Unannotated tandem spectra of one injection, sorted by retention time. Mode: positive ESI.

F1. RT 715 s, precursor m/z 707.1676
productMz = np.array([101.099, 225.058, 285.009, 355.066, 357.074, 361.026, 371.097, 372.106, 373.100, 446.106, 448.130, 465.068, 578.513, 634.253, 704.470, 704.523, 704.674, 707.170])
int = np.array([3, 3, 4, 3, 3, 3, 3, 3, 11, 3, 3, 3, 3, 3, 4, 3, 3, 100])

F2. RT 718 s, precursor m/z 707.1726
productMz = np.array([149.043, 169.053, 266.018, 266.081, 277.266, 361.022, 366.077, 371.105, 447.125, 484.713, 577.248, 619.531, 634.283, 669.173, 688.612, 704.449, 705.462, 707.168])
int = np.array([5, 6, 5, 5, 5, 5, 5, 10, 5, 6, 5, 5, 5, 5, 5, 5, 6, 100])

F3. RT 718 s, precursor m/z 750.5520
productMz = np.array([97.064, 117.095, 150.109, 184.070, 185.114, 186.906, 190.017, 236.986, 285.157, 336.955, 575.505, 576.502, 582.383, 586.495, 703.178, 747.085, 748.197, 750.550])
int = np.array([4, 6, 3, 4, 3, 3, 3, 3, 3, 4, 6, 4, 4, 3, 3, 3, 3, 100])

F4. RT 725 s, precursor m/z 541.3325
productMz = np.array([137.057, 203.070, 239.074, 244.106, 245.080, 257.079, 258.083, 297.107, 298.143, 312.140, 313.087, 313.141, 314.144, 323.129, 381.203, 475.286, 538.296, 541.330])
int = np.array([8, 8, 8, 9, 11, 16, 9, 19, 9, 10, 9, 100, 22, 9, 76, 8, 13, 66])

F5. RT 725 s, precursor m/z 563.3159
productMz = np.array([133.087, 145.027, 177.053, 179.174, 233.814, 319.093, 334.119, 335.122, 403.190, 404.188, 404.758, 480.049, 521.701, 551.478, 561.332, 561.386, 561.449, 563.317])
int = np.array([10, 9, 36, 9, 9, 11, 54, 36, 49, 14, 10, 9, 9, 10, 15, 16, 11, 100])

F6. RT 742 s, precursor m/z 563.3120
productMz = np.array([152.173, 199.065, 279.271, 284.812, 302.708, 337.109, 351.714, 376.929, 383.745, 403.187, 404.181, 457.343, 474.833, 539.425, 560.309, 560.803, 561.322, 563.314])
int = np.array([3, 3, 3, 3, 3, 4, 3, 3, 3, 30, 10, 3, 4, 3, 3, 4, 5, 100])

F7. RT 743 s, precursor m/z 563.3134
productMz = np.array([80.949, 133.089, 151.819, 328.350, 352.801, 388.244, 401.394, 403.184, 404.189, 420.985, 463.096, 516.819, 560.497, 560.794, 561.315, 561.394, 561.486, 563.310])
int = np.array([6, 5, 6, 4, 5, 5, 5, 40, 11, 5, 5, 5, 6, 6, 9, 5, 5, 100])

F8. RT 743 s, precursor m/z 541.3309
productMz = np.array([179.053, 258.069, 269.120, 273.049, 281.076, 281.106, 325.136, 339.152, 351.163, 363.109, 381.208, 382.234, 417.742, 438.924, 507.478, 523.420, 538.298, 541.334])
int = np.array([6, 7, 5, 6, 7, 6, 8, 8, 5, 7, 100, 19, 6, 6, 6, 7, 9, 62])

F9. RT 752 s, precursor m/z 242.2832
productMz = np.array([85.100, 120.090, 130.067, 131.048, 143.959, 148.086, 160.103, 165.160, 169.124, 184.892, 189.051, 195.174, 199.219, 202.068, 213.121, 228.079, 228.885, 242.286])
int = np.array([9, 7, 12, 6, 6, 5, 10, 12, 5, 5, 20, 11, 12, 9, 8, 9, 6, 100])

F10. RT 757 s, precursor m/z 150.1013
productMz = np.array([80.950, 105.027, 124.085, 150.099])
int = np.array([8, 8, 22, 100])

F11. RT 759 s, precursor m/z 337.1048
productMz = np.array([111.120, 159.019, 162.910, 178.136, 214.140, 216.020, 231.933, 310.898, 314.051, 316.110, 334.980, 335.241, 335.314, 337.102])
int = np.array([5, 9, 13, 9, 14, 6, 6, 6, 7, 10, 6, 9, 6, 100])

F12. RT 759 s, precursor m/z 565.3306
productMz = np.array([107.968, 115.965, 231.062, 283.280, 293.182, 299.300, 302.820, 335.173, 339.936, 376.199, 391.229, 401.175, 403.186, 424.493, 498.758, 522.541, 563.371, 565.325])
int = np.array([4, 4, 5, 4, 5, 4, 4, 7, 5, 8, 7, 5, 8, 5, 5, 4, 7, 100])

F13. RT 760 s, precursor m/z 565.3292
productMz = np.array([89.060, 90.972, 133.091, 184.886, 226.952, 314.957, 360.777, 361.044, 362.929, 397.943, 410.266, 425.835, 468.963, 505.460, 522.960, 548.405, 563.321, 565.328])
int = np.array([4, 3, 4, 4, 8, 4, 5, 4, 4, 4, 4, 4, 5, 4, 4, 4, 4, 100])

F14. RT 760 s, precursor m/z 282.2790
productMz = np.array([158.970, 160.110, 165.125, 210.884, 220.876, 227.201, 233.878, 233.904, 238.260, 238.885, 243.885, 261.868, 261.892, 264.100, 269.920, 279.872, 279.900, 282.282])
int = np.array([9, 7, 10, 11, 8, 13, 14, 9, 7, 21, 11, 11, 37, 11, 9, 10, 22, 100])

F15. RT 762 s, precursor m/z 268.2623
productMz = np.array([80.948, 132.986, 177.162, 184.880, 207.211, 208.893, 225.857, 226.253, 227.266, 227.949, 246.984, 259.939, 268.263])
int = np.array([12, 10, 11, 8, 8, 7, 5, 18, 11, 7, 6, 9, 100])

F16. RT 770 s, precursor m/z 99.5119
productMz = np.array([80.939, 88.004, 96.987, 97.010, 98.005])
int = np.array([11, 39, 15, 100, 14])

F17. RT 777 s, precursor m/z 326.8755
productMz = np.array([90.974, 153.079, 158.965, 187.111, 217.907, 237.894, 243.066, 253.087, 253.903, 259.096, 261.896, 265.893, 270.082, 279.906, 281.902, 285.118, 286.123, 297.109])
int = np.array([47, 19, 100, 19, 33, 21, 24, 27, 20, 29, 59, 32, 21, 43, 24, 33, 21, 39])

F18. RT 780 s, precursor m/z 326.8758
productMz = np.array([90.976, 118.959, 158.960, 228.891, 238.876, 239.079, 243.885, 258.120, 261.894, 264.887, 271.092, 279.902, 280.900, 284.810, 284.913, 285.112, 286.899, 297.119])
int = np.array([100, 28, 81, 35, 38, 43, 23, 31, 52, 33, 25, 52, 36, 25, 28, 85, 29, 25])

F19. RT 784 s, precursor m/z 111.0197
productMz = np.array([78.999, 88.004, 89.002, 97.009, 98.006, 100.016, 101.011, 106.015, 107.012, 109.018, 111.022])
int = np.array([4, 41, 7, 78, 24, 6, 5, 100, 7, 19, 8])

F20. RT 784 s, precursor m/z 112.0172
productMz = np.array([84.943, 88.004, 89.001, 90.001, 97.009, 98.008, 99.002, 100.012, 106.016, 107.012, 109.018, 110.016, 110.139])
int = np.array([3, 36, 19, 6, 100, 50, 10, 16, 89, 31, 5, 4, 5])

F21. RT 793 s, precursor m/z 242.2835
productMz = np.array([90.976, 107.964, 133.973, 145.089, 161.966, 174.103, 175.001, 175.220, 183.084, 184.894, 185.062, 189.053, 197.977, 201.975, 210.876, 219.995, 238.883, 242.286])
int = np.array([9, 6, 6, 8, 6, 6, 6, 14, 7, 7, 6, 5, 9, 7, 6, 8, 7, 100])

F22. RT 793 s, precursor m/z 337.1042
productMz = np.array([90.975, 107.967, 158.120, 158.984, 172.054, 195.115, 212.242, 218.922, 271.902, 275.920, 277.177, 278.125, 290.876, 295.971, 309.992, 318.268, 335.313, 337.107])
int = np.array([10, 9, 15, 9, 8, 12, 11, 8, 8, 8, 14, 8, 8, 8, 11, 9, 11, 100])

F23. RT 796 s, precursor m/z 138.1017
productMz = np.array([137.067, 137.109, 137.969, 138.030, 138.065, 138.102])
int = np.array([28, 41, 5, 10, 13, 100])

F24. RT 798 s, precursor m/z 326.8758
productMz = np.array([90.976, 158.963, 190.897, 213.051, 221.147, 233.897, 239.067, 241.079, 245.881, 261.896, 262.895, 264.897, 271.100, 279.901, 284.105, 285.114, 297.107, 302.914])
int = np.array([71, 100, 23, 10, 16, 12, 12, 11, 11, 40, 11, 12, 12, 28, 10, 11, 20, 12])

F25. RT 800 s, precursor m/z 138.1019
productMz = np.array([86.021, 97.074, 109.071, 110.062, 116.972, 121.077, 138.100])
int = np.array([7, 6, 6, 6, 21, 4, 100])

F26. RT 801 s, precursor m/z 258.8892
productMz = np.array([90.977, 134.034, 134.071, 174.019, 180.067, 187.038, 188.044, 189.050, 189.080, 198.099, 205.048, 219.138, 227.106, 229.048, 230.056, 231.097, 235.901, 243.059])
int = np.array([100, 34, 25, 32, 33, 29, 28, 29, 43, 25, 67, 35, 32, 100, 61, 61, 35, 80])

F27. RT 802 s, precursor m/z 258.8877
productMz = np.array([90.976, 121.066, 143.089, 171.079, 176.068, 190.061, 205.053, 213.102, 217.143, 218.133, 219.105, 222.836, 227.067, 229.051, 231.067, 235.892, 238.901, 243.060])
int = np.array([100, 14, 18, 14, 14, 20, 51, 17, 20, 15, 14, 20, 28, 78, 23, 14, 23, 31])

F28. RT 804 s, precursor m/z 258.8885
productMz = np.array([90.976, 133.102, 135.067, 147.061, 179.062, 189.044, 195.051, 198.074, 200.119, 200.868, 201.062, 205.047, 213.058, 217.046, 227.071, 229.052, 243.056, 244.046])
int = np.array([100, 29, 14, 18, 19, 18, 20, 17, 17, 17, 18, 33, 14, 23, 37, 33, 20, 20])

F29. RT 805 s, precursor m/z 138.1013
productMz = np.array([80.938, 83.058, 110.067, 111.074, 116.973, 135.969, 138.104])
int = np.array([9, 6, 6, 10, 7, 10, 100])

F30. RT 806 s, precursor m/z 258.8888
productMz = np.array([90.975, 121.078, 170.110, 173.119, 174.014, 184.107, 187.035, 191.040, 200.054, 205.047, 215.004, 218.050, 229.051, 231.099, 243.068, 244.073, 257.137, 257.168])
int = np.array([100, 14, 14, 15, 12, 11, 18, 12, 12, 13, 12, 11, 18, 15, 12, 11, 22, 12])

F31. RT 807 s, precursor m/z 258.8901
productMz = np.array([90.975, 107.963, 139.108, 155.014, 200.081, 201.058, 201.165, 203.062, 205.046, 215.074, 216.137, 217.044, 217.083, 235.914, 242.092, 243.067, 257.138, 257.257])
int = np.array([100, 8, 8, 8, 8, 7, 8, 10, 31, 17, 8, 11, 9, 9, 8, 14, 15, 8])

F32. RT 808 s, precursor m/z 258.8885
productMz = np.array([90.974, 108.986, 115.054, 145.080, 150.118, 161.057, 174.932, 189.053, 200.050, 201.050, 220.153, 226.058, 229.051, 239.227, 239.957, 243.062, 245.894, 257.111])
int = np.array([100, 18, 18, 15, 12, 24, 13, 16, 21, 13, 16, 22, 55, 16, 15, 13, 15, 15])

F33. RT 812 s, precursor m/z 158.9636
productMz = np.array([90.976])
int = np.array([100])

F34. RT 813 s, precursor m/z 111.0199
productMz = np.array([79.000, 82.936, 88.005, 89.004, 96.958, 97.010, 98.007, 100.013, 101.002, 104.934, 106.014, 107.011, 108.009, 109.018, 111.019])
int = np.array([8, 8, 9, 12, 8, 100, 20, 22, 10, 9, 89, 32, 9, 37, 19])

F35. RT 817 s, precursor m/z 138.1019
productMz = np.array([80.927, 80.948, 97.078, 115.960, 116.970, 138.100])
int = np.array([7, 15, 7, 8, 4, 100])

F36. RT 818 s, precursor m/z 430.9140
productMz = np.array([90.973, 135.012, 158.963, 191.874, 215.128, 218.898, 222.983, 226.949, 229.162, 244.842, 252.874, 262.861, 303.094, 314.003, 361.229, 362.782, 388.881, 428.740])
int = np.array([20, 6, 34, 8, 8, 8, 6, 100, 9, 7, 8, 8, 6, 8, 7, 7, 7, 13])

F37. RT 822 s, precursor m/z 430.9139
productMz = np.array([90.976, 107.956, 133.970, 158.965, 190.909, 213.100, 222.976, 226.950, 245.071, 251.160, 259.127, 290.961, 292.097, 294.935, 362.927, 390.989, 428.228, 428.734])
int = np.array([50, 9, 8, 29, 10, 10, 10, 100, 10, 9, 11, 12, 10, 22, 23, 12, 24, 25])

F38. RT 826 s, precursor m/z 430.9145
productMz = np.array([90.972, 125.972, 156.994, 158.963, 184.887, 226.125, 226.950, 268.161, 296.252, 301.002, 309.150, 347.682, 355.339, 367.096, 372.181, 388.191, 428.334, 428.718])
int = np.array([21, 10, 11, 54, 10, 10, 100, 10, 13, 9, 11, 11, 11, 13, 12, 18, 14, 19])

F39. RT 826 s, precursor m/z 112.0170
productMz = np.array([79.997, 86.061, 88.006, 97.010, 98.006, 106.014, 107.007, 109.018, 112.018])
int = np.array([15, 10, 14, 100, 26, 46, 12, 18, 26])

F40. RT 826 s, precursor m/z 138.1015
productMz = np.array([80.946, 96.056, 111.091, 121.041, 121.083, 134.974, 138.100])
int = np.array([3, 5, 6, 4, 7, 8, 100])

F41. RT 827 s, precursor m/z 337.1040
productMz = np.array([80.942, 82.945, 132.989, 138.899, 184.889, 191.904, 194.859, 198.885, 261.138, 294.230, 298.862, 306.310, 315.074, 335.212, 337.105])
int = np.array([7, 9, 9, 5, 9, 7, 6, 6, 8, 7, 5, 6, 4, 8, 100])

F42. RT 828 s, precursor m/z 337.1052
productMz = np.array([80.945, 82.928, 92.029, 98.917, 114.092, 125.134, 154.160, 220.146, 225.075, 240.891, 251.136, 269.869, 273.905, 306.898, 311.062, 311.167, 335.303, 337.103])
int = np.array([7, 7, 8, 4, 5, 9, 7, 7, 6, 8, 9, 5, 7, 6, 7, 6, 5, 100])

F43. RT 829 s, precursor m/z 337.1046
productMz = np.array([107.966, 168.872, 170.973, 184.213, 190.898, 225.051, 237.108, 266.009, 268.964, 270.917, 277.036, 292.053, 292.898, 295.168, 296.328, 334.977, 335.188, 337.105])
int = np.array([7, 5, 5, 13, 6, 8, 9, 6, 5, 4, 9, 7, 6, 5, 10, 5, 9, 100])

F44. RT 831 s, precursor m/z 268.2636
productMz = np.array([83.082, 109.100, 119.071, 128.087, 128.138, 137.132, 170.155, 198.059, 198.996, 199.105, 202.016, 226.252, 227.259, 250.974, 266.053, 268.266])
int = np.array([8, 8, 8, 10, 9, 4, 8, 8, 8, 10, 13, 12, 8, 7, 4, 100])

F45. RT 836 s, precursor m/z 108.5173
productMz = np.array([108.081])
int = np.array([100])

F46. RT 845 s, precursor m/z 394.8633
productMz = np.array([90.978, 138.909, 158.962, 182.891, 184.888, 190.974, 225.882, 226.953, 228.878, 293.992, 308.895, 318.112, 327.873, 351.277, 377.145, 379.306, 393.220, 393.301])
int = np.array([52, 7, 53, 7, 16, 8, 7, 100, 8, 7, 8, 10, 9, 9, 10, 7, 32, 11])

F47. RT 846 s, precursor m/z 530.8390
productMz = np.array([90.975, 155.138, 158.964, 184.890, 193.935, 206.890, 226.949, 263.827, 263.860, 294.941, 312.821, 362.924, 374.886, 395.819, 487.817, 487.977, 488.982, 526.010])
int = np.array([21, 8, 16, 12, 9, 8, 100, 7, 9, 7, 8, 8, 9, 10, 8, 9, 10, 8])

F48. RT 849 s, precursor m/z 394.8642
productMz = np.array([82.027, 90.975, 107.969, 158.958, 184.884, 195.123, 226.951, 227.942, 228.882, 256.973, 258.955, 270.981, 302.863, 354.067, 354.981, 393.103, 393.174, 393.211])
int = np.array([6, 87, 6, 21, 12, 11, 100, 7, 10, 8, 10, 10, 9, 8, 12, 8, 12, 82])

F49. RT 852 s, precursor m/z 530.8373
productMz = np.array([90.975, 133.977, 158.965, 170.967, 226.953, 232.979, 235.127, 259.128, 265.062, 293.153, 295.945, 362.933, 376.934, 447.024, 465.025, 468.981, 528.306, 528.682])
int = np.array([49, 8, 29, 9, 100, 9, 7, 8, 10, 8, 8, 16, 8, 8, 9, 9, 8, 11])

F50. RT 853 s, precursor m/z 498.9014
productMz = np.array([80.946, 90.977, 132.988, 158.963, 173.083, 217.920, 225.016, 226.951, 227.946, 252.869, 273.946, 334.966, 362.932, 402.830, 430.908, 432.002, 451.829, 490.822])
int = np.array([12, 44, 9, 21, 7, 7, 7, 100, 7, 9, 8, 7, 12, 9, 15, 7, 8, 11])

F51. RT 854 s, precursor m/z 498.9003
productMz = np.array([87.039, 90.976, 140.070, 158.964, 184.891, 226.950, 243.941, 259.914, 288.142, 327.890, 344.160, 362.925, 381.973, 384.774, 418.973, 430.909, 496.971, 497.238])
int = np.array([14, 13, 10, 29, 10, 100, 17, 10, 12, 10, 10, 33, 11, 13, 14, 16, 11, 10])

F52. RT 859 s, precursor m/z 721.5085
productMz = np.array([90.978, 226.946, 317.217, 420.878, 439.203, 482.514, 556.774, 556.858, 595.467, 596.492, 607.394, 631.826, 642.432, 663.460, 685.341, 685.435, 686.435, 721.505])
int = np.array([3, 6, 3, 3, 4, 3, 4, 4, 4, 3, 8, 3, 5, 8, 4, 100, 13, 34])

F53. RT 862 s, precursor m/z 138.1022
productMz = np.array([83.061, 95.059, 97.074, 118.916, 138.100])
int = np.array([7, 6, 14, 11, 100])

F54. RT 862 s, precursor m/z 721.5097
productMz = np.array([148.085, 158.024, 216.927, 226.954, 232.986, 291.882, 366.788, 443.259, 551.338, 588.773, 618.960, 636.444, 664.460, 672.827, 685.362, 685.437, 686.436, 721.506])
int = np.array([8, 8, 20, 21, 8, 8, 8, 9, 11, 9, 11, 10, 12, 9, 12, 100, 26, 65])

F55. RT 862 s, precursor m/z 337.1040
productMz = np.array([90.975, 91.980, 125.976, 151.098, 167.924, 202.019, 203.036, 226.945, 272.955, 324.242, 335.056, 335.218, 337.104])
int = np.array([5, 9, 7, 8, 14, 8, 9, 6, 11, 5, 7, 5, 100])

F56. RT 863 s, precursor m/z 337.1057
productMz = np.array([82.942, 100.010, 132.987, 158.964, 184.891, 189.040, 190.063, 193.088, 195.069, 214.133, 222.093, 226.931, 241.121, 270.982, 292.183, 321.100, 337.105])
int = np.array([4, 8, 6, 6, 7, 5, 5, 7, 5, 6, 5, 8, 3, 6, 3, 5, 100])

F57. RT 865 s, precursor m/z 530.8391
productMz = np.array([92.967, 148.981, 150.972, 158.909, 158.943, 158.964, 159.958, 190.898, 218.926, 226.951, 229.998, 284.780, 353.797, 354.816, 362.920, 362.966, 402.949, 484.863])
int = np.array([4, 4, 5, 7, 4, 29, 5, 6, 6, 100, 5, 6, 4, 6, 11, 5, 6, 4])

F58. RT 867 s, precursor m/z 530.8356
productMz = np.array([90.975, 158.964, 159.967, 184.893, 190.899, 193.958, 216.925, 224.856, 226.951, 293.012, 309.856, 319.747, 362.922, 396.908, 428.883, 443.014, 462.749, 527.950])
int = np.array([34, 53, 13, 10, 21, 10, 14, 8, 100, 11, 13, 8, 9, 8, 11, 8, 8, 8])

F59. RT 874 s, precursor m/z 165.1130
productMz = np.array([83.059, 123.065, 124.088, 125.079, 147.081, 148.090, 149.070, 165.110])
int = np.array([7, 9, 16, 18, 5, 21, 17, 100])

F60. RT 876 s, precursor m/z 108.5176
productMz = np.array([83.062])
int = np.array([100])

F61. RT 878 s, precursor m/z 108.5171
productMz = np.array([96.009, 97.007, 98.014])
int = np.array([50, 46, 100])

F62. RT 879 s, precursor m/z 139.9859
productMz = np.array([75.945, 81.043, 94.942, 106.968, 114.981, 115.963, 116.972, 117.946, 117.974, 118.968, 122.072, 126.972, 128.963, 133.972, 134.985, 135.953, 137.962, 139.985])
int = np.array([5, 4, 4, 6, 10, 19, 100, 8, 5, 39, 9, 9, 6, 7, 5, 6, 5, 25])

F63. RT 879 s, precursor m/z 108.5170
productMz = np.array([80.941, 87.003, 88.003, 91.008, 96.010, 97.010, 97.987, 98.013, 98.952, 99.953, 100.024, 104.017, 105.018, 106.016, 107.016])
int = np.array([4, 28, 17, 8, 26, 42, 4, 100, 6, 3, 6, 8, 10, 30, 21])

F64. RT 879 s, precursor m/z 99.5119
productMz = np.array([74.936, 78.999, 82.996, 87.006, 88.004, 89.003, 92.947, 97.009, 98.006])
int = np.array([3, 5, 2, 6, 46, 6, 6, 100, 9])

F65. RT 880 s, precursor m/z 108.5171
productMz = np.array([87.003, 88.006, 91.876, 93.994, 95.012, 95.029, 96.009, 97.009, 98.012, 98.036, 99.013, 101.006, 102.013, 103.955, 104.013, 104.036, 105.016, 106.013])
int = np.array([54, 5, 7, 5, 11, 6, 45, 21, 100, 5, 7, 5, 8, 4, 5, 8, 8, 11])

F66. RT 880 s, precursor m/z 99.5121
productMz = np.array([78.999, 87.005, 88.005, 89.005, 92.950, 93.046, 96.009, 96.977, 97.010, 97.070, 98.008])
int = np.array([4, 5, 27, 3, 3, 3, 2, 2, 100, 2, 6])

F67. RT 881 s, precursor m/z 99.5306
productMz = np.array([74.937, 79.017, 79.995, 87.003, 88.004, 88.025, 89.005, 90.947, 96.010, 97.009, 98.007])
int = np.array([4, 9, 5, 28, 20, 5, 6, 5, 39, 100, 24])

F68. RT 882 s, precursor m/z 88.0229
productMz = np.array([78.000, 86.024, 88.021])
int = np.array([29, 93, 100])

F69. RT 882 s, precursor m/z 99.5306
productMz = np.array([78.001, 79.018, 87.004, 87.043, 88.002, 88.024, 90.947, 91.006, 96.010, 96.132, 97.009, 97.027, 97.990, 98.006])
int = np.array([6, 10, 100, 5, 35, 27, 7, 4, 49, 4, 66, 26, 4, 6])

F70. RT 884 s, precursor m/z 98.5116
productMz = np.array([77.999, 79.019, 86.007, 87.003, 87.032, 88.006, 89.003, 90.949, 93.960, 95.011, 96.009, 97.008])
int = np.array([3, 4, 2, 100, 6, 9, 2, 3, 3, 4, 98, 11])

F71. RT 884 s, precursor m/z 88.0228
productMz = np.array([77.018, 77.996, 82.000, 84.058, 86.008, 88.023])
int = np.array([28, 100, 22, 32, 53, 29])

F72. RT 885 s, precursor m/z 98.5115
productMz = np.array([77.998, 86.005, 86.977, 87.004, 88.005, 90.945, 95.010, 96.009, 97.008])
int = np.array([8, 3, 3, 88, 3, 4, 5, 100, 9])

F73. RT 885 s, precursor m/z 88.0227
productMz = np.array([78.000, 82.997, 85.107, 85.986, 86.004, 88.022])
int = np.array([50, 24, 33, 32, 100, 27])

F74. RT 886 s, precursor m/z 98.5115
productMz = np.array([77.999, 86.007, 87.003, 88.004, 88.024, 90.946, 95.010, 96.009, 97.009])
int = np.array([3, 4, 77, 5, 4, 3, 4, 100, 5])

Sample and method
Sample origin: Citrus sinensis
Mass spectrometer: maXis 4G
Preparation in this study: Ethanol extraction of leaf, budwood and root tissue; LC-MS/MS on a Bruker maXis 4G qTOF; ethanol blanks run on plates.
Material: Roots
Strain: Hamlin scion
Extract: ethanol
Project: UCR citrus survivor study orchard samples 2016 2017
